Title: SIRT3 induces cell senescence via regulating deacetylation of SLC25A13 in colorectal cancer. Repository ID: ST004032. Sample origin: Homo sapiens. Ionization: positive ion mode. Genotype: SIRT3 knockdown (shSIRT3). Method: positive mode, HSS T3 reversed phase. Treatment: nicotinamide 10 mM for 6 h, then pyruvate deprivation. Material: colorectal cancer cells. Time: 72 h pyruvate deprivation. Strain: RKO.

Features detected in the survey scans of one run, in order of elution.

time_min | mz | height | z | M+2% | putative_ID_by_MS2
7.70 | 84.0810 | 5.1e7 | - | - |
7.79 | 130.0494 | 8.0e6 | - | - |
7.82 | 89.0599 | 2.4e7 | 1 | - |
7.82 | 75.0444 | 1.5e7 | - | - |
7.93 | 130.0494 | 1.1e7 | - | - |
7.93 | 127.0386 | 8.0e6 | - | - | C6H7O3+
7.93 | 84.0446 | 6.0e6 | - | - |
7.95 | 89.0599 | 2.1e7 | - | - |
7.99 | 136.0611 | 6.0e6 | - | - |
8.00 | 373.1025 | 7.5e6 | 2 | - |
8.02 | 284.0974 | 7.7e8 | 1 | 1 |
8.02 | 137.0452 | 5.6e8 | 1 | - |
8.02 | 152.0560 | 5.6e8 | - | - | C5H6N5O+
8.02 | 268.1026 | 2.2e8 | 1 | 1 |
8.02 | 269.0866 | 1.6e8 | 1 | 1 |
8.02 | 552.1769 | 7.4e7 | 1 | 5 |
8.02 | 537.1662 | 4.9e7 | 1 | - | C20H25N8O10+
8.02 | 180.0871 | 3.7e7 | 1 | - | C7H10N5O+
8.02 | 224.1270 | 3.3e7 | 1 | - | C12H18NO3+
8.02 | 567.1875 | 3.3e7 | 1 | - | C20H27N10O10+
8.02 | 536.1821 | 2.5e7 | 1 | - |
8.02 | 252.1078 | 1.9e7 | 1 | - |
8.02 | 194.1167 | 1.6e7 | 1 | - |
8.02 | 308.0894 | 1.2e7 | 1 | 8 |
8.02 | 521.1715 | 1.2e7 | 1 | - |
8.02 | 153.0530 | 1.2e7 | - | - |
8.02 | 380.1100 | 9.5e6 | 1 | - |
8.02 | 551.1930 | 9.2e6 | 1 | - |
8.02 | 285.0943 | 7.9e6 | - | - |
8.02 | 135.0296 | 7.9e6 | - | - |
8.02 | 270.1434 | 6.0e6 | - | - |
8.03 | 153.0400 | 2.8e7 | 1 | - |
8.03 | 285.0816 | 2.4e7 | 1 | - |
8.03 | 310.1744 | 1.3e7 | 1 | - |
8.03 | 282.1183 | 1.3e7 | - | - | C11H16N5O4+
8.03 | 164.0924 | 1.1e7 | - | - |
8.03 | 568.1709 | 8.3e6 | 1 | - |
8.05 | 298.1130 | 5.3e7 | 1 | - |
8.05 | 350.0998 | 1.9e7 | 1 | 3 |
8.05 | 271.0733 | 1.7e7 | - | - | C11H15N2O4S+
8.05 | 166.0716 | 1.5e7 | 1 | - |
8.06 | 250.0922 | 2.8e7 | 1 | - | C10H12N5O3+
8.06 | 394.1258 | 1.8e7 | 1 | - | C14H24N3O8S+
8.06 | 144.0472 | 1.8e7 | - | - |
8.06 | 259.0912 | 8.1e6 | - | - | C10H15N2O6+
8.06 | 247.1006 | 6.0e6 | 2 | - |
8.06 | 283.1023 | 5.9e6 | - | - |
8.07 | 84.0811 | 3.6e7 | - | - |
8.07 | 186.0752 | 2.5e7 | 1 | - | C8H12NO4+
8.07 | 380.1466 | 1.2e7 | 1 | - |
8.07 | 243.1817 | 6.9e6 | 2 | - |
8.09 | 127.0498 | 4.5e7 | 1 | - |
8.09 | 226.1426 | 6.7e6 | - | - |
8.09 | 378.0928 | 6.2e6 | 1 | - |
8.09 | 208.1322 | 6.1e6 | 1 | - |
8.10 | 166.0855 | 1.6e9 | 1 | - |
8.10 | 120.0805 | 9.8e8 | 1 | - | C8H10N+
8.10 | 312.1285 | 6.5e7 | 1 | - |
8.10 | 283.1208 | 1.7e7 | 1 | - |
8.10 | 107.0490 | 1.2e7 | - | - |
8.10 | 118.0649 | 1.2e7 | - | - |
8.10 | 149.0591 | 1.2e7 | - | - |
8.10 | 91.0543 | 1.0e7 | - | - |
8.10 | 104.0575 | 9.9e6 | - | - |
8.10 | 167.0827 | 7.1e6 | - | - |
8.10 | 243.0963 | 6.9e6 | - | - | C10H15N2O5+
8.12 | 516.2269 | 2.6e7 | 2 | - |
8.12 | 302.1946 | 1.1e7 | 1 | - |
8.12 | 404.1101 | 7.9e6 | - | - |
8.12 | 1031.4461 | 7.4e6 | 1 | - |
8.12 | 292.1011 | 7.1e6 | 2 | - |
8.12 | 274.0906 | 6.5e6 | - | - | C11H16NO7+
8.13 | 298.1269 | 2.6e7 | 1 | - | C14H20NO6+
8.13 | 223.1066 | 6.9e6 | - | - |
8.14 | 447.1521 | 9.7e6 | 1 | - |
8.14 | 293.1893 | 8.8e6 | 2 | - |
8.14 | 709.9308 | 6.1e6 | - | - |
8.16 | 247.1276 | 1.7e7 | 1 | - | aspartylleucine, C10H18N2O5 [M+H]+
8.16 | 296.1338 | 1.3e7 | 1 | - |
8.16 | 618.0704 | 7.8e6 | - | - |
8.16 | 617.9452 | 7.8e6 | - | - |
8.17 | 220.1169 | 3.5e8 | 1 | 1 | pantothenic acid, C9H17NO5 [M+H]+
8.17 | 298.0953 | 5.9e7 | 1 | 4 | 5'-methylthioadenosine, C11H15N5O3S [M+H]+
8.17 | 232.1532 | 2.5e7 | 1 | - | C11H22NO4+
8.17 | 242.0986 | 1.3e7 | - | - |
8.17 | 202.1064 | 1.0e7 | - | - | C9H16NO4+
8.17 | 474.1710 | 9.9e6 | 1 | - |
8.17 | 314.0901 | 8.0e6 | 1 | - | C11H16N5O4S+
8.17 | 392.1465 | 7.8e6 | 1 | - |
8.17 | 229.1536 | 6.1e6 | 1 | - |
8.17 | 136.0611 | 6.0e6 | - | - |
8.19 | 413.1394 | 8.9e6 | 1 | - | N6-Threonylcarbamoyladenosine, C15H20N6O8 [M+H]+
8.20 | 359.1018 | 7.7e6 | - | - |
8.23 | 218.1377 | 1.4e7 | 1 | - |
8.25 | 205.0963 | 3.0e8 | 1 | - |
8.25 | 188.0698 | 2.7e8 | 1 | - |
8.25 | 146.0594 | 1.6e7 | 1 | - |
8.25 | 159.0910 | 9.5e6 | 1 | - | C10H11N2+
8.25 | 118.0649 | 9.0e6 | 1 | - |
8.25 | 261.1433 | 8.5e6 | 1 | 10 | C11H21N2O5+
8.25 | 144.0802 | 8.0e6 | 1 | - |
8.25 | 281.1118 | 6.9e6 | 1 | - | Asp-Phe, C13H16N2O5 [M+H]+
8.30 | 316.2104 | 1.2e7 | 1 | - | C16H30NO5+
8.31 | 246.1689 | 1.0e7 | 1 | - |
8.33 | 84.0811 | 2.9e7 | - | - |
8.39 | 279.1360 | 8.6e6 | 1 | 4 |
8.39 | 130.0494 | 7.2e6 | - | - |
8.39 | 149.0737 | 6.8e6 | 1 | - | C5H13N2OS+
8.41 | 377.1437 | 2.1e7 | 1 | 3 | Riboflavin, C17H20N4O6 [M+H]+
8.41 | 227.1743 | 7.9e6 | 1 | - | C12H23N2O2+
8.44 | 416.2258 | 6.6e6 | 1 | 3 |
8.49 | 192.0680 | 1.3e7 | 1 | - | C7H14NO3S+
8.49 | 208.0628 | 6.9e6 | 1 | - |
8.50 | 252.1217 | 5.6e6 | - | - | C13H18NO4+
8.53 | 204.1234 | 1.4e7 | 1 | - |
8.58 | 335.1042 | 9.6e6 | 1 | - | Penicillin G, C16H18N2O4S [M+H]+
8.73 | 149.0227 | 8.8e6 | - | - |
8.76 | 84.0811 | 2.5e7 | - | - |
8.79 | 149.0227 | 1.2e7 | 1 | - |
8.79 | 174.0212 | 8.1e6 | 1 | 4 | C6H8NO3S+
8.81 | 84.0810 | 2.7e7 | - | - |
8.81 | 430.2413 | 1.9e7 | 1 | 4 | C21H36NO8+
8.82 | 184.0596 | 6.8e6 | 1 | - | C8H10NO4+
8.84 | 321.5968 | 5.9e6 | 2 | - |
8.94 | 336.1647 | 9.4e6 | 1 | - |
8.99 | 112.0755 | 9.1e6 | 1 | - |
9.00 | 194.0803 | 6.2e6 | 1 | - | C10H11NO3 [M+H]+
9.07 | 84.0810 | 2.9e7 | - | - | C5H10N+
9.07 | 218.2104 | 9.2e6 | 1 | - |
9.07 | 228.1219 | 8.2e6 | 1 | - | C11H18NO4+
9.23 | 309.1250 | 1.8e7 | 1 | 4 | C15H21N2O3S+
9.39 | 331.2032 | 7.1e7 | 1 | 4 | C16H31N2O3S+
9.39 | 353.1147 | 5.2e7 | 1 | 4 |
9.39 | 166.1054 | 2.0e7 | 2 | - |
9.46 | 243.0865 | 6.1e7 | 1 | 1 | lumichrome, C12H10N4O2 [M+H]+
9.48 | 84.0810 | 2.4e7 | - | - | C5H10N+
9.56 | 83.0606 | 1.5e7 | - | - |
9.67 | 246.2415 | 8.8e7 | 1 | 1 | C14H32NO2+
9.70 | 202.2155 | 6.7e6 | 1 | - |
9.72 | 84.0810 | 2.9e7 | - | - | C5H10N+
9.72 | 154.9895 | 6.2e6 | 1 | - |
9.74 | 456.1234 | 5.6e6 | 1 | 7 |
9.75 | 84.0810 | 2.4e7 | - | - |
9.75 | 262.2363 | 7.9e6 | 1 | - |
9.92 | 154.9895 | 6.6e6 | - | - |
10.05 | 171.1484 | 3.5e7 | 1 | - |
10.05 | 262.0730 | 5.6e6 | 1 | 5 | C10H16NO5S+
10.08 | 154.9895 | 6.7e6 | - | - |
10.10 | 110.0199 | 1.1e7 | - | - |
10.15 | 216.1947 | 6.4e6 | 1 | - | C12H26NO2+
10.16 | 111.0201 | 1.4e7 | - | - |
10.16 | 154.9895 | 6.4e6 | - | - |
10.23 | 274.2725 | 7.3e8 | 1 | 1 |
10.26 | 230.2467 | 8.6e7 | 1 | 1 |
10.26 | 84.0810 | 2.8e7 | 1 | - | C5H10N+
10.26 | 318.2985 | 1.6e7 | 1 | - |
10.26 | 367.1301 | 8.0e6 | 1 | - |
10.26 | 438.2955 | 7.6e6 | - | - | LPE O-16:1, C21H44NO6P [M+H]+
10.29 | 290.2673 | 5.6e7 | 1 | - | C16H36NO3+
10.30 | 147.0910 | 1.0e7 | - | - | C9H11N2+
10.35 | 272.2569 | 2.1e7 | 1 | - | C16H34NO2+
10.37 | 84.0810 | 3.0e7 | - | - | C5H10N+
10.40 | 226.1790 | 4.0e7 | 1 | 1 |
10.40 | 244.1895 | 3.8e7 | 1 | 1 | C13H26NO3+
10.42 | 266.1712 | 1.4e7 | 1 | - |
10.43 | 154.9895 | 8.9e6 | - | - |
10.45 | 130.0494 | 8.5e6 | - | - |
10.48 | 288.2881 | 1.1e7 | 1 | - | C17H38NO2+
10.54 | 84.0810 | 2.7e7 | - | - | C5H10N+
10.56 | 154.9895 | 9.9e6 | - | - |
10.57 | 298.2724 | 1.4e7 | 1 | - |
10.59 | 246.1509 | 1.2e7 | 1 | - |
10.65 | 111.0200 | 1.6e7 | - | - |
10.70 | 302.3037 | 2.2e8 | 1 | 2 |
10.75 | 258.2778 | 2.0e7 | 1 | - |
10.75 | 318.2985 | 1.1e7 | 1 | - |
10.76 | 518.3192 | 1.2e7 | 1 | 5 | LPC 16:0, C24H50NO7P [M+Na]+
10.76 | 154.9894 | 9.1e6 | - | - |
10.78 | 496.3375 | 1.7e8 | 1 | 5 | LPC 16:0, C24H50NO7P [M+H]+
10.81 | 84.0811 | 2.4e7 | - | - | C5H10N+
10.84 | 163.0382 | 8.5e6 | 1 | - |
10.86 | 300.2881 | 2.3e7 | 1 | - |
10.86 | 282.2776 | 2.3e7 | 1 | 2 | C18H36NO+
10.95 | 111.0201 | 1.6e7 | - | - |
10.95 | 112.0177 | 7.4e6 | - | - |
10.97 | 304.2982 | 1.8e8 | 1 | 2 | C21H38N [M]+
10.98 | 83.0607 | 2.6e7 | - | - |
10.98 | 130.0494 | 8.8e6 | 1 | - |
11.00 | 203.1202 | 1.9e7 | 1 | 5 |
11.01 | 187.1255 | 5.1e7 | 1 | 5 |
11.01 | 199.1795 | 3.0e7 | 1 | - | C11H23N2O+
11.03 | 149.0227 | 1.4e7 | 1 | - |
11.04 | 228.1947 | 2.4e7 | 1 | - | C13H26NO2+
11.06 | 524.3691 | 1.8e7 | 1 | - |
11.06 | 464.3112 | 1.1e7 | 1 | - | C23H47NO6P+
11.10 | 330.3348 | 6.6e7 | 1 | 2 |
11.15 | 286.3088 | 6.0e6 | 1 | - |
11.18 | 84.0811 | 2.3e7 | - | - | C5H10N+
11.18 | 83.0607 | 2.2e7 | - | - |
11.19 | 111.0200 | 1.8e7 | - | - |
11.21 | 83.0606 | 2.8e7 | - | - |
11.21 | 356.3502 | 2.2e7 | 1 | 3 |
11.21 | 98.5120 | 6.3e6 | - | - |
11.27 | 255.1576 | 6.7e6 | 1 | - | C14H23O4+
11.28 | 332.3293 | 6.8e7 | 1 | 3 | C23H42N [M]+
11.28 | 544.3345 | 6.6e6 | 1 | - | LPC 18:1, C26H52NO7P [M+Na]+
11.30 | 522.3531 | 1.3e8 | 1 | - | LPC 18:1, C26H52NO7P [M+H]+
11.30 | 225.1949 | 2.8e7 | 1 | - | C13H24N2O [M+H]+
11.38 | 130.0494 | 7.4e6 | - | - |
11.39 | 297.1316 | 5.6e6 | 1 | - | C15H21O6+
11.44 | 358.3659 | 1.8e7 | 1 | - | C22H48NO2+
11.50 | 307.2614 | 1.0e7 | 1 | - |
11.51 | 468.3063 | 3.5e7 | 1 | 4 | LPC 14:0, C22H46NO7P [M+H]+
11.56 | 327.0063 | 2.5e7 | 1 | 95 |
11.56 | 98.9841 | 8.1e6 | - | - |
11.56 | 331.0003 | 7.6e6 | 1 | 14 |
11.57 | 426.2591 | 8.1e6 | 1 | - |
11.59 | 83.0606 | 3.4e7 | - | - |
11.60 | 84.0810 | 2.9e7 | - | - | C5H10N+
11.62 | 421.3150 | 7.5e7 | 1 | 3 |
11.62 | 398.2392 | 6.1e7 | 1 | 3 |
11.62 | 357.2979 | 1.8e7 | 1 | - | MG 18:1, C21H40O4 [M+H]+
11.62 | 339.2875 | 6.6e6 | 1 | - | C21H39O3+
11.63 | 376.2574 | 1.4e8 | 1 | 3 |
11.63 | 393.2838 | 6.4e7 | 1 | 3 |
11.63 | 773.4890 | 9.6e6 | 1 | 12 |
11.63 | 414.2129 | 5.8e6 | - | - |
11.65 | 468.3063 | 1.8e8 | 1 | 4 | LPC 14:0, C22H46NO7P [M+H]+
11.66 | 452.2748 | 2.7e7 | 1 | - | LPE 16:1, C21H42NO7P [M+H]+
11.66 | 490.2878 | 1.0e7 | 1 | - | LPC 14:0, C22H46NO7P [M+Na]+
11.66 | 540.4229 | 6.3e6 | 1 | - |
11.67 | 415.2093 | 1.2e8 | 1 | 4 |
11.67 | 437.1911 | 3.5e7 | 1 | 4 |
11.67 | 460.2669 | 3.2e7 | 1 | 5 |
11.67 | 432.2358 | 2.4e7 | 1 | 5 |
11.67 | 453.1649 | 1.3e7 | 1 | - |
11.67 | 119.0849 | 9.9e6 | 1 | - |
11.69 | 482.3581 | 1.2e7 | 1 | 5 | LPC O-16:0, C24H52NO6P [M+H]+
11.72 | 215.1566 | 1.6e7 | 1 | 5 |
11.75 | 147.0910 | 1.8e7 | - | - | C9H11N2+
11.78 | 452.2749 | 7.8e7 | 1 | 4 | LPE 16:1, C21H42NO7P [M+H]+
11.82 | 510.3529 | 5.8e6 | 1 | 6 |
11.85 | 147.0910 | 2.0e7 | - | - |
11.87 | 516.3035 | 2.0e7 | 1 | - |
11.87 | 274.6237 | 6.4e6 | 2 | - |
11.88 | 494.3218 | 2.4e8 | 1 | 4 |
11.90 | 478.2904 | 1.6e7 | 1 | - |
11.90 | 124.0865 | 6.9e6 | - | - | C6H10N3+
11.93 | 526.2902 | 2.5e7 | 1 | 6 |
11.96 | 124.0865 | 8.8e6 | - | - |
11.99 | 502.2903 | 4.0e7 | 1 | 4 |
12.02 | 478.2904 | 3.3e7 | 1 | - |
12.02 | 520.3372 | 2.2e7 | 1 | - | LPC 18:2, C26H50NO7P [M+H]+
12.02 | 568.3368 | 1.2e7 | 1 | 7 | LPC 22:6, C30H50NO7P [M+H]+
12.02 | 528.3059 | 7.8e6 | 1 | - | LPE 22:5, C27H46NO7P [M+H]+
12.03 | 147.0910 | 2.8e7 | - | - | C9H11N2+
12.03 | 122.0961 | 9.7e6 | - | - | C8H12N+
12.08 | 110.0199 | 2.7e7 | - | - |
12.08 | 174.1269 | 1.1e7 | 1 | - |
12.11 | 482.3219 | 5.9e7 | 1 | 4 |
12.11 | 544.3370 | 1.3e7 | 1 | 5 | LPC 20:4, C28H50NO7P [M+H]+
12.12 | 528.3059 | 6.4e6 | 1 | - | LPE 22:5, C27H46NO7P [M+H]+
12.15 | 288.1975 | 1.4e7 | 1 | 5 |
12.16 | 111.0200 | 1.4e7 | - | - |
12.16 | 466.2905 | 1.1e7 | 1 | - | C22H45NO7P+
12.16 | 280.2619 | 6.1e6 | 1 | - |
12.16 | 504.3054 | 5.8e6 | - | - |
12.18 | 520.3372 | 4.8e7 | 1 | 4 | LPC 18:2, C26H50NO7P [M+H]+
12.18 | 343.2840 | 6.6e6 | 2 | - |
12.18 | 748.5218 | 6.1e6 | - | - |
12.19 | 704.5185 | 3.6e7 | 1 | - | PC 30:1, C38H74NO8P [M+H]+
12.19 | 200.1999 | 1.2e7 | 1 | - |
12.19 | 701.5550 | 7.2e6 | - | - | SM 34:2;O2, C39H77N2O6P [M+H]+
12.19 | 702.5033 | 6.7e6 | 1 | - | PC 30:2, C38H72NO8P [M+H]+
12.19 | 724.5231 | 6.4e6 | 1 | 20 |
12.21 | 760.5810 | 1.8e8 | 1 | 13 | PC 34:1, C42H82NO8P [M+H]+
12.21 | 147.0909 | 8.2e7 | - | - | C9H11N2+
12.21 | 786.5962 | 7.9e7 | 1 | 14 | PC 36:2, C44H84NO8P [M+H]+
12.21 | 730.5340 | 4.8e7 | - | - | PC 32:2, C40H76NO8P [M+H]+
12.21 | 758.5649 | 4.0e7 | 1 | - | PC 34:2, C42H80NO8P [M+H]+
12.21 | 706.5338 | 1.9e7 | 1 | 9 |
12.21 | 718.5701 | 1.8e7 | 1 | 12 | PC O-32:1, C40H80NO7P [M+H]+
12.21 | 454.2903 | 1.4e7 | 1 | - | LPE 16:0, C21H44NO7P [M+H]+
12.21 | 718.5337 | 1.1e7 | 1 | 19 |
12.21 | 703.5705 | 9.2e6 | 1 | 19 |
12.21 | 744.5854 | 7.9e6 | 1 | 21 |
12.21 | 84.5084 | 7.1e6 | - | - |
12.21 | 784.5793 | 6.2e6 | 1 | - |
12.22 | 732.5497 | 9.2e7 | 1 | - |
12.22 | 756.5490 | 1.0e7 | 1 | - | C42H78NO8P [M+H]+
12.22 | 675.5395 | 6.3e6 | - | - | SM 32:1;O2, C37H75N2O6P [M+H]+
12.24 | 369.3496 | 7.0e7 | 1 | - |
12.24 | 744.5489 | 1.5e7 | 1 | - |
12.24 | 344.2598 | 1.5e7 | 1 | 6 | C19H38NO2S+
12.25 | 731.5373 | 2.3e7 | - | - |
12.26 | 504.3057 | 7.3e6 | 1 | - |
12.29 | 147.0910 | 9.5e7 | - | - | C9H11N2+
12.29 | 148.0861 | 1.1e7 | 1 | - |
12.34 | 334.3085 | 8.9e6 | 1 | - | C22H40NO+
12.34 | 508.3372 | 8.9e6 | 1 | - |
12.34 | 84.0810 | 7.5e6 | - | - |
12.34 | 282.2775 | 6.0e6 | 1 | - |
12.35 | 136.1114 | 7.2e6 | - | - | C9H14N+
12.40 | 454.2903 | 2.7e7 | 1 | 4 | LPE 16:0, C21H44NO7P [M+H]+
12.41 | 298.2724 | 6.6e6 | 1 | - |
12.42 | 480.3061 | 3.2e7 | 1 | 3 | LPE 18:1, C23H46NO7P [M+H]+
12.42 | 399.2484 | 1.2e7 | - | - | C18H39O7P [M+H]+
12.42 | 421.2301 | 6.1e6 | - | - |
12.44 | 391.2820 | 6.6e6 | 1 | - |
12.50 | 149.0226 | 7.5e7 | 1 | - | C8H5O3+
12.50 | 190.0489 | 8.8e6 | - | - |
12.50 | 205.0849 | 6.7e6 | - | - |
12.51 | 279.1576 | 8.1e7 | 1 | 2 |
12.51 | 294.1505 | 7.7e6 | 1 | - |
12.51 | 136.1115 | 6.8e6 | - | - | C9H14N+
12.53 | 496.3372 | 1.4e7 | 1 | 4 | LPC 16:0, C24H50NO7P [M+H]+
12.54 | 782.5627 | 2.8e7 | 1 | - | C42H82NNaO8P+
12.54 | 754.5317 | 1.6e7 | 1 | - |
12.54 | 808.5784 | 1.4e7 | 1 | - |
12.54 | 780.5476 | 8.4e6 | 1 | - | C42H80NNaO8P+
12.54 | 752.5161 | 7.2e6 | 1 | - |
12.59 | 226.1578 | 8.9e7 | 1 | - | C16H20N+
12.59 | 83.0606 | 6.3e6 | - | - |
12.62 | 136.1115 | 7.8e6 | - | - | C9H14N+
12.63 | 83.0606 | 6.7e6 | - | - |
12.65 | 270.2776 | 7.0e6 | 1 | - | C17H36NO+
12.67 | 154.9894 | 7.5e6 | 1 | - |
12.70 | 110.0199 | 6.7e7 | 1 | - |
12.70 | 182.9843 | 1.0e7 | 1 | 5 |
12.70 | 98.5120 | 9.1e6 | - | - |
12.70 | 105.0422 | 7.8e6 | 1 | - |
12.70 | 104.1069 | 7.6e6 | 1 | - |
12.70 | 205.0161 | 7.1e6 | 1 | - |
12.70 | 89.5068 | 6.0e6 | - | - |
12.74 | 148.0861 | 8.5e6 | - | - |
12.76 | 298.3088 | 8.6e6 | 1 | 2 | C19H40NO+
12.88 | 122.0961 | 2.5e7 | - | - | C8H12N+
12.88 | 108.0806 | 9.8e6 | 1 | - | C7H10N+
12.88 | 148.0861 | 8.4e6 | - | - |
12.88 | 136.1115 | 8.1e6 | - | - | C9H14N+
12.89 | 284.2932 | 5.7e6 | 1 | - | C18H38NO+
12.91 | 124.0865 | 8.4e7 | 1 | - | C6H10N3+
12.91 | 83.0606 | 6.4e6 | - | - |
12.97 | 280.2619 | 1.3e7 | 1 | - |
12.97 | 108.0806 | 8.6e6 | - | - | C7H10N+
12.99 | 256.2620 | 6.4e6 | - | - |
13.00 | 336.3241 | 9.2e6 | 1 | 2 |
13.02 | 310.3087 | 2.3e7 | 1 | 2 |
13.02 | 329.2456 | 6.5e6 | 1 | - | C22H33O2+
13.02 | 372.2910 | 6.2e6 | 1 | 5 | C21H42NO2S+
13.08 | 108.0806 | 9.2e6 | - | - | C7H10N+
13.10 | 148.0861 | 7.9e6 | - | - |
13.14 | 300.2880 | 8.1e6 | 1 | - |
13.20 | 305.2458 | 9.3e6 | 1 | - |
13.20 | 321.3135 | 6.7e6 | 1 | - | C22H41O+
13.22 | 144.9815 | 8.0e6 | 1 | - |
13.22 | 756.5475 | 7.5e6 | - | - |
13.24 | 338.3399 | 6.4e8 | 1 | 3 |
13.24 | 782.5625 | 3.6e7 | 1 | 13 | C42H82NNaO8P+
13.24 | 754.5314 | 2.0e7 | 1 | - |
13.24 | 808.5781 | 1.6e7 | 1 | 15 |
13.24 | 780.5470 | 9.7e6 | 1 | - | C42H80NNaO8P+
13.24 | 752.5159 | 9.6e6 | 1 | - |
13.24 | 726.5005 | 7.0e6 | 1 | - |
13.25 | 336.3243 | 4.6e7 | 1 | 15 | C22H41NO [M+H]+
13.27 | 326.3036 | 1.2e7 | 1 | - |
13.27 | 316.2288 | 9.4e6 | 1 | 4 | C17H34NO2S+
13.31 | 147.0910 | 8.9e7 | - | - |
13.31 | 282.2201 | 6.9e6 | 1 | - |
13.33 | 148.0861 | 8.5e6 | - | - |
13.41 | 144.9815 | 7.2e6 | - | - |
13.42 | 256.2621 | 2.5e7 | 1 | - |
13.44 | 147.0910 | 9.7e7 | 1 | - |
13.44 | 282.2201 | 4.5e7 | 1 | - | C20H28N+
13.44 | 148.0861 | 8.9e6 | - | - |
13.47 | 496.3374 | 2.8e7 | 1 | 5 | LPC 16:0, C24H50NO7P [M+H]+
13.47 | 118.0860 | 1.3e7 | - | - |
13.47 | 224.1270 | 9.3e6 | - | - |
13.47 | 703.5709 | 6.8e6 | 1 | 17 |
13.48 | 111.0201 | 4.3e8 | 1 | 5 |
13.48 | 139.9873 | 1.7e8 | 1 | 40 |
13.48 | 112.0178 | 1.7e8 | - | - |
13.48 | 480.3063 | 1.0e8 | 1 | 3 | LPE 18:1, C23H46NO7P [M+H]+
13.48 | 131.5330 | 8.5e7 | - | - |
13.48 | 109.5215 | 7.4e7 | - | - |
13.48 | 184.9847 | 7.2e7 | 1 | 39 |
13.48 | 102.0339 | 6.7e7 | - | - |
13.48 | 181.0136 | 5.7e7 | 1 | 39 |
13.48 | 207.0166 | 4.0e7 | 1 | 37 |
13.48 | 111.5217 | 3.5e7 | - | - |
13.48 | 132.5307 | 3.2e7 | - | - |
13.48 | 90.5070 | 3.1e7 | - | - |
13.48 | 167.0120 | 2.4e7 | - | - |
13.48 | 226.0110 | 2.4e7 | 1 | 37 |
13.48 | 84.0810 | 2.1e7 | - | - | C5H10N+
13.48 | 181.9874 | 2.1e7 | - | - |
13.48 | 122.5468 | 1.7e7 | - | - |
13.48 | 153.9926 | 1.6e7 | - | - |
13.48 | 223.9872 | 1.6e7 | - | - |
13.48 | 90.5260 | 1.4e7 | - | - |
